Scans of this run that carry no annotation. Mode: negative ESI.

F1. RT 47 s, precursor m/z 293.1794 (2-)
293.1792  999
96.9590  573
215.6107  89
229.0281  53
60.8213  30
193.1592  26

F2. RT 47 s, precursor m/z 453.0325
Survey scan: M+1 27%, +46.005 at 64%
453.0361  999
213.0142  418
143.0105  270
410.2968  87
229.9350  86

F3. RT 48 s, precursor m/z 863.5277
213.0148  999
302.1845  910
60.9837  724
60.9808  723
313.9193  537
106.0106  525
414.7524  518
213.1498  479
240.1825  451
254.2025  449

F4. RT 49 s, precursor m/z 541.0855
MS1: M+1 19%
497.0947  999
213.0132  858
359.2076  167
218.0078  147

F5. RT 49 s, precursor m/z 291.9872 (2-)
228.0249  999
291.9873  961
60.9845  81
115.1586  43
65.7380  42
50.9411  41

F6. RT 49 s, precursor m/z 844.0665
60.9833  999
212.0984  576
215.0585  525
60.9802  509
83.9754  457

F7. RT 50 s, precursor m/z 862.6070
213.0146  999
60.9819  796
302.1898  767
144.1048  390
403.7799  339

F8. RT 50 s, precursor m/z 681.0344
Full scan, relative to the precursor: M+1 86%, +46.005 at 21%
60.9815  999
681.0431  503
532.3832  464
355.6524  461
144.1920  437
78.0013  379

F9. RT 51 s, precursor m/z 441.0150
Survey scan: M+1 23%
441.0157  999
334.8824  73
96.9589  60
74.0898  57

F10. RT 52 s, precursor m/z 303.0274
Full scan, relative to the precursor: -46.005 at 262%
257.0216  999
217.1546  270
282.9802  210
216.9899  141
242.9878  110
254.9831  102
102.1268  94

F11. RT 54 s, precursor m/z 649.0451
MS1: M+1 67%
649.0435  999
60.9839  442
435.0227  366
302.1856  347
160.9434  196
280.7418  182
52.0420  171
222.7401  170

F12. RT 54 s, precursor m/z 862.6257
213.0141  999
60.9829  957
394.4728  547
435.0227  541
460.3104  426
67.0649  416

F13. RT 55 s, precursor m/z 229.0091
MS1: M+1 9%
229.0090  999

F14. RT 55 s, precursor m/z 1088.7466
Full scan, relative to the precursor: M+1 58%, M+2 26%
197.1292  999
143.1184  691
155.0819  519
928.6733  462
256.2036  457
324.2227  441
1058.0095  420
444.7263  405
134.0585  396
234.8380  365

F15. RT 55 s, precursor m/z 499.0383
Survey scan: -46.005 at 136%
453.0306  999
215.3003  972
215.3265  598
60.8613  555
307.5502  268
261.4048  260
66.7122  236
72.0552  235
89.3960  234
57.2111  230
210.0976  229
57.5327  219
126.4884  207

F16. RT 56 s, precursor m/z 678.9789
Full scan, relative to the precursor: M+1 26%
166.9917  999
302.2344  447
60.9872  342
508.2095  275
60.9902  245
60.9425  216

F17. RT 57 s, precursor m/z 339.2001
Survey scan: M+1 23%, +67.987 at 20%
339.2002  999
183.0117  75
290.9846  42
290.3259  35
178.8336  35

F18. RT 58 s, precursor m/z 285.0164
257.0212  999
264.9895  150
216.9896  139
244.9824  120
249.1693  95
66.9749  91
154.1507  87
56.9378  83
53.0616  83
166.9513  81
109.9651  77

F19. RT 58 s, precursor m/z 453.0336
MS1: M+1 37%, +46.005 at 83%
453.0347  999
213.0148  569
143.0111  228
60.9838  128
60.9868  123
254.9316  97
429.8273  91
201.8381  89
108.1452  80
103.9197  76
143.8223  75

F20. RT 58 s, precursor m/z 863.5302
213.0136  999
60.9833  727
442.9082  399

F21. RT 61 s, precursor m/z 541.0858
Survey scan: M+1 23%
497.0949  999
213.0135  627
215.1013  427
60.9863  223
215.1414  122
61.9273  116
60.8976  114
491.9163  112
226.0060  109

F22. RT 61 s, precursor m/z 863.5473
213.0141  999
60.9841  883
60.9809  539
171.9505  461
392.8298  418

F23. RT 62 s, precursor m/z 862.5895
60.9833  999
213.0138  819
60.9802  407
106.9608  369
217.0508  345

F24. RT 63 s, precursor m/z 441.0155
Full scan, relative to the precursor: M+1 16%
441.0160  999
302.2302  101
96.9590  78
198.9898  57
96.8810  53
130.1499  52
120.1210  52
63.9819  51

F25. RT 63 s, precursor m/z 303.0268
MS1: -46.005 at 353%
257.0213  999
217.1709  355
282.9805  112
298.8367  100
239.0957  99
188.8368  93

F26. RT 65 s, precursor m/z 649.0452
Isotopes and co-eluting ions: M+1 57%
649.0455  999
302.1929  195
60.9839  170
435.0171  166
60.9809  138
556.0178  116
145.9866  105
252.1948  91

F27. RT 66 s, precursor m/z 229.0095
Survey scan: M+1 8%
229.0094  999

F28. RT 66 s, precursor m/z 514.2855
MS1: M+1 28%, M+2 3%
514.2850  999
215.2491  32

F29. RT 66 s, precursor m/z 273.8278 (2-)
179.8401  999
112.9847  236
273.8278  116
68.9947  89
144.8711  86
160.8414  52
238.8582  50

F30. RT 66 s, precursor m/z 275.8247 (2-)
181.8371  999
112.9846  241
275.8245  129
68.9947  87
146.8680  59
162.8385  55

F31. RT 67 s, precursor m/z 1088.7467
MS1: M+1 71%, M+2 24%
197.1288  999
302.2395  708
155.0817  645
186.1239  533
143.1182  500
1060.0474  450
286.1892  429
1044.6243  416
1088.7476  405
101.0713  390
1008.3126  381
256.2027  354
218.2541  341

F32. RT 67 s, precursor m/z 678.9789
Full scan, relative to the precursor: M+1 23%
166.9922  999
302.2305  480
483.1421  307
418.3495  306
477.9836  298
415.6673  295
315.2133  282

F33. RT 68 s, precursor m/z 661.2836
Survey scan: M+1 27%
514.2833  999
216.9627  234
216.9886  135
124.0064  107
488.4513  79
606.0722  73
204.1884  68

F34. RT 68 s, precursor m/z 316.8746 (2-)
217.7693  999
266.9860  890
60.6721  397
112.9845  363
268.9848  335
256.9828  323
239.4106  320
50.0801  292
60.6750  288
60.9460  262
276.9875  259
174.6331  258
125.2783  252
108.4817  249
128.9352  247
164.9409  245
225.4852  243
54.5112  239
169.0065  231
89.4819  226
57.8305  226

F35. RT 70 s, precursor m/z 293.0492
96.9590  999
112.9844  466
68.9946  193
214.9116  165
60.9589  60
229.0288  53
214.8867  53
157.0125  47
193.1587  42

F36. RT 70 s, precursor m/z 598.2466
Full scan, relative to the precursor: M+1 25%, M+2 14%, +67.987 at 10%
514.2845  999
218.2718  78

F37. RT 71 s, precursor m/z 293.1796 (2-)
293.1794  999
96.9590  537
112.9845  217
68.9946  115
216.5840  62
229.0285  38
193.1588  37
157.0121  34
60.7347  33
252.9893  29
92.9949  23
272.9969  22

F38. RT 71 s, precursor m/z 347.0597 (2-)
112.9845  999
218.8611  424
68.9947  413
306.9850  325
278.9849  238
60.6349  175
54.1849  144
327.0058  144
153.6976  142
120.9078  141
56.9513  140
68.2837  135
119.7694  133
120.3257  125

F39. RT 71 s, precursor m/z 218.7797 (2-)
215.2428  999
198.9815  493
198.9990  458
151.0251  402
170.9870  394
191.0054  345
215.2636  322
215.2209  261
178.9914  247
154.9907  219
192.2017  188
91.9618  175

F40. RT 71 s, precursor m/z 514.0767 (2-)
215.2249  999
60.8735  295
215.2501  232
465.6659  175
77.2913  157
124.0064  151
50.4505  145
113.1708  144
196.4994  136
271.3474  135
144.4313  130

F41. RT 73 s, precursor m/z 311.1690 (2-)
311.1687  999
183.0110  82
290.9847  57
216.0191  42
216.0449  39
60.7791  32
243.0611  21
75.1056  19
184.0183  18
129.0053  17
51.2242  16
54.1486  16
70.7301  16
158.9767  16
134.0457  15
55.1583  15
56.7265  15
280.1736  15
215.1549  15
88.1907  14

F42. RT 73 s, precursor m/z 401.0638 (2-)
401.0660  999
257.0216  871
341.0434  649
71.0126  558
302.1817  530
216.0420  473
215.9989  466
60.9871  440
60.9840  425
127.0199  392
213.0152  373
302.2491  370
263.9986  354
277.0796  349
112.8267  329
154.0225  329
53.6090  313
59.9569  303
59.9603  287

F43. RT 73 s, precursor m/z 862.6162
60.9825  999
213.0144  889
471.3529  436
639.8110  419

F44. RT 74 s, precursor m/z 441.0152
441.0181  999
302.1917  63
72.8880  60
407.4816  59
124.0137  56
89.9711  54

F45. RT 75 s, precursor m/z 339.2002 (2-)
339.1993  999
183.0111  89
218.2775  83
290.9860  45
218.3007  37
278.9863  36
90.9786  28
312.0146  27
305.1772  27
97.7060  26
51.0343  26
67.5128  26
99.2160  25
56.5459  24
60.2731  24
54.1552  22

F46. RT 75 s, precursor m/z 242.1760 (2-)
242.1760  999
225.1492  512
181.1592  314
110.0237  172
215.9724  95
224.1647  68
200.0560  46
60.7841  36
82.0289  36
152.0342  36
153.0291  22
66.0340  21
226.1533  21

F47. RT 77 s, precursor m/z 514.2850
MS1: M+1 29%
514.2845  999
124.0060  7

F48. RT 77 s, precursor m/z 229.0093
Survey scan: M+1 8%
229.0090  999

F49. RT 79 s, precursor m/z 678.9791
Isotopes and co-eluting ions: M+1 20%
166.9916  999
217.7619  508
217.7851  418
564.0591  249

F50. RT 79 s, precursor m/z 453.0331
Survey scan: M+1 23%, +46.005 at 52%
453.0342  999
213.0137  626
143.0105  240
239.0111  103
407.2805  92

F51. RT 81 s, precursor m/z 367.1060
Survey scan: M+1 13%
367.1064  999
113.0236  625
187.0421  414
157.0306  353
85.0093  297
247.0638  297
307.0833  251
145.0305  241
71.0125  183
127.0197  176
85.0283  156
125.0232  134
277.0730  122
205.0517  121
115.0199  104
217.0526  96
169.0303  77
268.8411  58
101.0229  58
332.7408  55
128.9782  54
97.9273  52

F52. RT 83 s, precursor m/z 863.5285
213.0146  999
302.2390  994
60.9838  603
232.9603  508
313.1268  501
74.8739  433

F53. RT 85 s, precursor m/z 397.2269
397.2263  999
216.0542  483
96.9592  360
353.9254  99
379.1924  87
59.9685  82

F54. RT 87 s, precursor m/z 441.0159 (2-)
441.0168  999
215.1290  211
215.1023  202
96.9587  97
302.2336  92
60.9000  84
303.2521  60
183.6474  59
116.5480  57
65.3793  53
59.8687  52
136.4881  49
53.6794  42

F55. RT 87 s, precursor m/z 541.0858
497.0971  999
215.0953  852
213.0135  770
215.1206  354
60.8996  325
476.6844  175
199.0502  175
58.9664  162
355.3494  156

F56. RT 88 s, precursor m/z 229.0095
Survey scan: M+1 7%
229.0094  999

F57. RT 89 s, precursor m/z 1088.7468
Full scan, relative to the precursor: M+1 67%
197.1294  999
155.0820  723
893.6086  405
256.2053  391
413.7482  335
79.9567  313

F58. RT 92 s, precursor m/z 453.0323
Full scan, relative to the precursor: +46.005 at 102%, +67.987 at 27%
453.0341  999
213.0135  508
143.0107  258
414.1444  91

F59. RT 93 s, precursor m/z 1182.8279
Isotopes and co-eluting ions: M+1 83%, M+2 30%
924.7870  999
227.2453  837
705.4072  805
720.8894  779
807.0743  776
93.0212  656

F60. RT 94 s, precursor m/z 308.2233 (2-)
308.2237  999
96.9590  317
291.1957  162
290.2139  87
60.9859  54
302.2516  44
217.1094  43
302.1830  36
268.9857  33
225.2134  32
137.0348  30
61.3573  30
112.3825  30
75.2198  30
123.2142  30
196.0712  29
110.7320  29
120.6383  28
310.6588  28
170.2450  28
84.1958  27
113.0431  26

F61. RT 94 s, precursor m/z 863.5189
217.0208  999
213.0132  899
484.5212  413
831.6072  346
138.0685  333
170.8165  330
82.9204  314

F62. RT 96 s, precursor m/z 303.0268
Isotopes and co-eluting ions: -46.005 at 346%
257.0212  999
217.1698  500
282.9822  312
216.9880  200
79.9562  162
217.1869  130
214.9921  118
282.1411  109
286.2319  108

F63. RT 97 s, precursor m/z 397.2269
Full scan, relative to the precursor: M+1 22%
397.2267  999
96.9589  334
302.1924  153
376.9856  138
216.0767  121
60.9865  106
342.7179  82
356.9713  81
78.9991  67

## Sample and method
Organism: Mus musculus
Acquired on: Thermo Q Exactive HF-X Orbitrap
Study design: Mice carrying the p53 K316P mutation, which shifts p53 toward the cytoplasm, show higher liver lipid levels. Liver lipidomics compared four wild type and four K316P mutant mice to probe the mechanism.
Preparation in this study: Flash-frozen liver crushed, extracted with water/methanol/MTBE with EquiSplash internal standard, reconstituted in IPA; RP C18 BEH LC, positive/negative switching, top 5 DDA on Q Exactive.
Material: liver
Genotype: wild type
Strain: C57BL/6J
Method: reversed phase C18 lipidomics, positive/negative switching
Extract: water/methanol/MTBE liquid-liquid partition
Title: p53 K316P mutation results in increased liver triglyceride levels and increased rates of de novo lipogenesis.
Accession: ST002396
